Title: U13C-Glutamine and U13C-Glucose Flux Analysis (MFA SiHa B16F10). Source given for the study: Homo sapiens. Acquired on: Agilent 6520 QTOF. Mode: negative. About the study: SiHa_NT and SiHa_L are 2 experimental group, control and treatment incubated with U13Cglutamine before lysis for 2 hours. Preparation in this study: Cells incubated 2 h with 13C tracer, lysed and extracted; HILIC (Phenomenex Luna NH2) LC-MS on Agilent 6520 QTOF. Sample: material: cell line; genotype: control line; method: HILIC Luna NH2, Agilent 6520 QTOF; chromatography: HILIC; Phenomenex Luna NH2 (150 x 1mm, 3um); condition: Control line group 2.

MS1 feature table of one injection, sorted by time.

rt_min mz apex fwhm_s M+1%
7.75 272.098 1.2e3 24 -
7.77 174.954 1.6e3 46 -
7.77 173.094 1.6e3 29 -
7.78 840.554 2.2e3 30 -
7.78 147.063 1.9e3 47 -
7.78 280.025 1.8e3 33 -
7.82 232.921 1.2e3 9 -
7.83 296.001 1.5e3 27 -
7.85 393.141 1.7e3 63 -
7.85 258.919 1.6e3 38 -
7.85 753.546 1.2e3 12 -
7.85 238.025 1.0e3 22 -
7.87 190.052 4.1e3 30 17
7.87 361.140 1.4e3 21 -
7.87 421.077 1.3e3 24 -
7.87 823.584 1.3e3 34 -
7.88 839.556 4.2e3 61 53
7.88 1176.232 3.1e3 6 -
7.88 120.039 3.1e3 16 -
7.88 381.108 2.7e3 45 -
7.88 177.040 2.0e3 78 -
7.88 276.053 1.8e3 12 -
7.90 360.125 1.5e3 17 -
7.90 392.290 1.1e3 101 -
7.92 366.149 3.1e3 71 -
7.92 497.203 1.8e3 38 36
7.93 182.071 4.2e3 56 -
7.93 221.057 1.9e3 8 -
7.93 790.544 1.7e3 41 57
7.93 214.144 1.7e3 15 -
7.93 275.105 1.7e3 139 -
7.93 185.075 1.4e3 25 -
7.93 220.061 1.3e3 9 -
7.93 824.560 1.1e3 29 -
7.95 343.037 3.2e3 35 -
7.95 478.162 2.4e3 40 -
7.95 203.062 1.3e3 6 -
7.97 249.027 3.1e3 11 -
7.97 354.032 2.5e3 33 25
7.97 815.552 1.4e3 30 -
7.98 372.151 1.3e3 33 -
8.00 329.082 1.1e3 11 -
8.00 209.067 1.0e3 9 -
8.03 763.523 3.4e3 35 52
8.03 173.089 1.1e3 8 -
8.03 168.024 1.0e3 19 -
8.05 1176.235 2.4e3 4 -
8.05 958.974 1.9e3 7 -
8.05 753.552 1.4e3 83 -
8.07 289.059 1.8e3 36 -
8.07 286.976 1.4e3 19 -
8.08 273.119 1.1e3 9 -
8.10 271.002 3.7e3 31 -
8.10 212.074 1.1e3 33 -
8.12 193.053 3.0e3 60 -
8.12 286.977 1.6e3 22 -
8.13 134.060 3.0e3 41 -
8.13 307.109 1.1e3 78 -
8.15 321.105 3.0e3 28 -
8.15 465.162 1.9e3 15 -
8.17 775.535 1.8e3 56 -
8.17 326.028 1.4e3 5 -
8.17 337.078 1.2e3 14 -
8.18 304.130 1.2e3 4 -
8.18 434.126 1.1e3 26 -
8.22 174.955 1.6e3 19 -
8.22 275.096 1.3e3 6 -
8.22 168.076 1.0e3 39 -
8.23 120.040 3.2e3 16 -
8.23 1176.239 2.7e3 8 -
8.23 261.059 2.6e3 3 -
8.23 334.139 1.1e3 20 -
8.23 726.541 1.1e3 81 -
8.25 258.921 1.3e3 15 -
8.27 265.046 2.9e3 21 -
8.27 417.072 2.0e3 121 -
8.27 375.152 1.3e3 21 -
8.27 802.590 1.2e3 53 -
8.27 292.014 1.1e3 23 -
8.28 372.153 1.1e3 6 -
8.30 774.531 3.8e3 57 -
8.30 272.100 1.4e3 25 -
8.30 337.080 1.2e3 5 -
8.30 256.234 1.0e3 38 -
8.30 156.008 1.0e3 14 -
8.32 777.560 1.6e3 111 -
8.35 242.081 1.5e3 5 -
8.35 236.018 1.0e3 24 -
8.37 700.526 2.6e3 65 55
8.37 1176.238 2.6e3 5 -
8.37 330.118 2.4e3 26 -
8.37 691.978 2.0e3 4 -
8.37 958.972 1.9e3 6 -
8.37 215.045 1.4e3 14 -
8.37 465.169 1.4e3 26 -
8.37 319.133 1.1e3 8 -
8.37 200.052 1.0e3 22 -
8.38 259.092 2.9e3 19 -
8.38 751.546 2.5e3 72 -
8.38 140.031 2.3e3 18 -
8.38 223.051 1.9e3 7 -
8.38 232.922 1.2e3 51 -
8.40 599.233 1.2e3 47 -
8.42 372.152 1.1e3 5 -
8.43 804.602 1.5e3 60 -
8.47 288.067 1.6e3 6 -
8.47 181.965 1.3e3 19 -
8.47 120.043 1.3e3 10 -
8.50 176.007 2.8e3 57 -
8.50 752.549 1.2e3 9 -
8.50 286.102 1.2e3 12 -
8.50 143.106 1.2e3 51 -
8.53 574.494 1.7e3 58 -
8.55 210.930 1.4e3 15 -
8.57 215.037 1.9e3 10 -
8.57 752.541 1.1e3 15 -
8.58 245.092 1.2e3 31 -
8.58 388.816 1.0e3 9 -
8.60 292.071 1.9e3 58 -
8.60 796.552 1.2e3 12 -
8.62 776.559 2.5e3 90 -
8.62 306.072 1.4e3 32 -
8.62 701.532 1.1e3 18 -
8.65 778.564 1.7e3 79 -
8.65 306.067 1.0e3 23 -
8.67 242.079 2.2e3 35 -
8.67 779.569 1.7e3 63 -
8.67 656.570 1.1e3 30 -
8.68 263.054 1.4e3 9 -
8.68 289.064 1.3e3 13 -
8.70 1176.239 2.5e3 5 -
8.70 691.972 2.1e3 10 -
8.70 237.089 1.8e3 12 -
8.70 968.005 1.7e3 4 -
8.72 327.030 1.9e3 16 -
8.72 328.152 1.3e3 22 -
8.72 332.091 1.1e3 21 -
8.73 684.596 2.8e3 96 -
8.73 573.493 2.1e3 57 -
8.73 290.065 1.1e3 33 -
8.75 208.068 1.0e3 29 -
8.77 754.549 1.6e3 79 -
8.78 120.043 1.6e3 29 -
8.78 820.570 1.3e3 65 -
8.80 785.571 1.1e3 83 -
8.83 465.160 1.0e3 8 49
8.83 373.117 1.0e3 21 -
8.85 389.122 3.8e3 96 -
8.85 797.558 1.3e3 96 -
8.87 372.145 1.3e3 34 -
8.88 572.497 2.3e3 51 -
8.90 391.122 1.4e3 45 -
8.90 250.042 1.2e3 14 -
8.92 180.061 3.8e3 20 -
8.92 210.931 1.1e3 11 -
8.92 701.524 1.1e3 40 64
8.93 683.590 1.6e3 87 -
8.93 686.601 1.3e3 98 -
8.93 178.006 1.1e3 39 -
8.95 795.556 1.3e3 52 -
8.95 341.033 1.2e3 13 -
8.97 227.196 1.3e3 8 -
8.97 521.115 1.2e3 8 -
8.98 330.088 1.6e3 11 -
8.98 316.061 1.5e3 27 -
9.00 204.064 2.8e3 24 -
9.00 271.146 1.3e3 8 -
9.00 373.124 1.2e3 27 -
9.00 316.065 1.2e3 13 -
9.02 794.552 2.6e3 94 -
9.02 339.032 2.3e3 58 22
9.02 210.928 1.4e3 19 -
9.02 806.585 1.1e3 116 -
9.02 520.112 1.1e3 35 -
9.03 635.207 3.2e3 97 -
9.05 242.077 1.3e3 40 -
9.05 846.545 1.2e3 43 -
9.05 423.085 1.0e3 7 -
9.07 782.564 2.1e3 83 -
9.07 637.207 1.8e3 98 -
9.07 521.112 1.3e3 57 -
9.08 682.588 3.4e3 99 -
9.08 304.060 2.2e3 81 -
9.10 780.565 3.7e3 87 -
9.10 519.111 2.3e3 55 -
9.10 245.091 2.3e3 43 -
9.10 685.600 1.4e3 84 -
9.12 1176.237 1.7e3 5 -
9.12 796.558 1.4e3 64 -
9.12 306.067 1.2e3 20 -
9.12 793.561 1.2e3 67 -
9.13 341.029 1.0e3 21 -
9.15 288.064 2.9e3 55 -
9.15 327.027 2.5e3 20 -
9.15 444.133 1.8e3 92 -
9.15 435.084 1.0e3 61 -
9.17 290.061 1.4e3 22 -
9.18 326.029 1.9e3 68 -
9.18 332.090 1.7e3 31 -
9.18 808.568 1.7e3 84 -
9.20 348.086 1.0e3 21 -
9.22 289.062 1.1e3 12 -
9.23 781.570 2.1e3 90 -
9.23 783.572 1.7e3 83 -
9.23 636.209 1.7e3 90 -
9.23 255.095 1.6e3 36 -
9.23 422.109 1.0e3 16 -
9.25 276.048 1.8e3 72 -
9.25 391.122 1.5e3 67 -
9.27 347.090 2.6e3 86 -
9.27 120.041 1.5e3 33 -
9.28 369.239 2.4e3 88 -
9.28 316.062 1.5e3 28 -
9.28 176.040 1.3e3 26 -
9.32 330.082 2.3e3 39 -
9.32 333.104 1.3e3 36 -
9.33 248.042 3.7e3 89 -
9.33 215.064 2.8e3 19 -
9.33 372.141 1.7e3 29 -
9.33 187.104 1.1e3 21 -
9.35 215.030 4.2e3 29 -
9.35 791.554 3.9e3 73 -
9.37 444.138 1.5e3 12 -
9.37 390.126 1.5e3 52 -
9.37 501.100 1.1e3 11 -
9.37 250.043 1.1e3 7 -
9.37 346.093 1.1e3 17 -
9.38 132.082 1.4e3 25 -
9.40 405.142 1.4e3 9 -
9.40 271.150 1.3e3 22 -
9.42 175.085 3.6e3 45 -
9.42 218.081 2.8e3 39 -
9.42 217.029 1.9e3 31 -
9.42 261.127 1.1e3 22 -
9.43 328.148 1.8e3 23 -
9.45 417.073 1.6e3 89 -
9.45 289.066 1.1e3 5 -
9.45 811.566 1.0e3 82 -
9.48 187.106 1.1e3 15 -
9.50 132.011 1.7e3 37 -
9.50 336.895 1.1e3 20 -
9.52 210.930 2.4e3 47 -
9.52 373.124 1.3e3 39 -
9.53 326.031 1.4e3 47 -
9.53 292.075 1.2e3 23 -
9.53 250.047 1.1e3 6 -
9.55 309.082 1.3e3 18 -
9.55 262.057 1.2e3 36 -
9.57 195.031 1.0e3 15 -
9.58 368.244 1.8e3 84 -
9.58 271.154 1.3e3 7 -
9.58 224.023 1.1e3 12 -
9.58 401.003 1.0e3 35 -
9.60 332.091 1.7e3 13 -
9.60 464.300 1.7e3 32 -
9.62 306.072 1.8e3 45 -
9.62 317.099 1.5e3 9 -
9.62 290.068 1.4e3 32 -
9.62 776.563 1.1e3 6 -
9.63 288.066 2.6e3 39 -
9.65 232.923 2.5e3 34 -
9.65 314.904 2.5e3 33 -
9.65 336.898 1.8e3 31 -
9.65 636.217 1.1e3 8 -
9.65 187.043 1.0e3 11 -
9.67 274.050 4.1e3 39 21
9.67 331.101 3.1e3 65 -
9.67 513.153 1.2e3 30 -
9.67 365.029 1.1e3 47 -
9.68 330.085 1.9e3 29 -
9.68 220.060 1.2e3 16 -
9.70 257.923 3.6e3 29 -
9.70 331.918 1.9e3 35 -
9.70 217.030 1.6e3 15 -
9.70 434.891 1.1e3 15 -
9.72 332.915 3.7e3 32 -
9.72 329.092 3.0e3 57 -
9.72 260.918 2.1e3 33 -
9.72 420.147 1.1e3 13 -
9.72 346.093 1.1e3 5 -
9.72 246.059 1.1e3 19 -
9.73 259.920 2.9e3 32 -
9.73 329.921 2.4e3 27 -
9.73 217.033 1.5e3 7 -
9.73 316.065 1.4e3 8 -
9.73 795.558 1.2e3 45 -
9.73 796.565 1.1e3 10 -
9.75 198.953 2.8e3 27 -
9.75 380.906 1.6e3 24 -
9.75 250.041 1.3e3 18 -
9.75 343.098 1.0e3 7 -
9.77 263.052 3.0e3 68 -
9.77 276.931 2.3e3 32 -
9.78 372.135 1.7e3 29 -
9.78 317.096 1.7e3 15 -
9.78 311.909 1.5e3 28 -
9.78 333.106 1.2e3 33 -
9.78 289.071 1.0e3 13 -
9.80 221.108 4.0e3 16 -
9.80 303.077 1.2e3 17 -
9.80 364.126 1.2e3 23 -
9.82 328.150 3.1e3 19 -
9.82 388.128 3.0e3 49 -
9.82 394.971 1.3e3 21 -
9.83 187.112 1.2e3 6 -
9.83 796.555 1.0e3 20 -
9.85 207.071 3.4e3 11 -
9.85 395.969 2.3e3 13 -
9.85 423.179 1.6e3 20 -
9.85 315.113 1.2e3 9 -
9.87 392.959 2.1e3 10 29
9.87 317.102 1.5e3 11 -
9.87 776.558 1.1e3 31 -
9.87 391.962 1.1e3 11 -
9.87 308.090 1.1e3 7 -
9.87 307.956 1.0e3 18 -
9.87 271.974 1.0e3 10 -
9.87 470.251 1.0e3 15 -
9.88 215.068 3.3e3 16 -
9.88 269.979 1.8e3 18 -
9.88 289.946 1.5e3 12 -
9.88 313.097 1.4e3 19 -
9.88 377.958 1.1e3 14 -
9.88 222.090 1.0e3 9 -
9.90 208.071 3.5e3 9 -
9.90 148.991 2.9e3 13 -
9.90 272.985 2.6e3 23 -
9.90 286.932 1.6e3 6 -
9.90 135.044 1.3e3 15 -
9.90 408.079 1.2e3 9 -
9.90 353.138 1.1e3 19 -
9.92 152.001 3.9e3 12 -
9.92 312.092 3.5e3 16 -
9.92 300.038 3.4e3 18 -
9.92 352.130 2.1e3 13 -
9.92 299.047 2.1e3 9 -
9.92 114.024 1.9e3 14 -
9.92 775.905 1.2e3 16 61
9.92 416.065 1.2e3 9 -
9.92 405.972 1.1e3 9 -
9.92 300.991 1.1e3 8 -
9.92 89.025 1.0e3 20 -
9.92 316.063 1.0e3 5 -
9.93 239.069 2.8e3 16 -
9.93 309.084 2.5e3 13 -
9.93 225.084 2.1e3 16 -
9.93 294.077 1.7e3 11 -
9.93 173.092 1.4e3 18 -
9.95 298.989 3.8e3 10 -
9.95 388.120 2.8e3 6 -
9.95 286.103 2.6e3 13 -
9.95 283.092 2.3e3 13 -
9.95 196.008 2.2e3 18 -
9.95 282.084 2.1e3 7 -
9.95 144.045 2.1e3 9 -
9.95 302.998 1.6e3 10 -
9.95 304.001 1.4e3 6 -
9.95 581.245 1.1e3 9 -
9.95 271.153 1.0e3 18 -
9.97 117.033 2.7e3 14 -
9.97 311.091 1.5e3 15 -
9.97 252.087 1.3e3 9 -
9.98 524.297 2.8e3 19 43
9.98 1013.036 1.5e3 15 -
9.98 1010.025 1.4e3 13 -
10.00 421.101 1.3e3 9 -
10.00 130.050 1.1e3 8 -
10.02 408.081 2.6e3 13 -
10.02 422.102 2.4e3 18 -
10.02 290.995 1.5e3 18 -
10.02 182.054 1.5e3 15 -
10.02 271.979 1.2e3 8 -
10.03 288.985 3.8e3 13 -
10.03 160.061 3.0e3 17 -
10.03 192.998 1.5e3 19 -
10.03 274.985 1.3e3 25 -
10.05 199.071 2.0e3 17 -
10.05 423.103 1.9e3 5 -
10.05 129.018 1.4e3 8 -
10.05 802.562 1.3e3 55 56
10.05 149.054 1.1e3 12 -
10.07 420.094 1.4e3 8 -
10.08 316.117 2.4e3 12 -
10.08 161.993 1.7e3 24 -
10.10 319.131 2.9e3 9 -
10.10 157.120 1.4e3 8 -
10.10 804.599 1.0e3 15 -
10.12 226.089 3.0e3 20 -
10.12 116.071 2.1e3 61 -
10.12 129.054 1.3e3 18 -
10.13 118.049 2.8e3 51 -
10.13 144.031 1.7e3 21 -
10.13 172.093 1.1e3 21 -
10.15 255.083 2.4e3 22 -
10.15 304.066 2.3e3 30 -
10.15 465.171 1.9e3 33 -
10.15 225.089 1.5e3 8 -
10.17 452.177 3.7e3 22 -
10.17 439.167 3.2e3 20 -
10.17 147.084 1.7e3 14 -
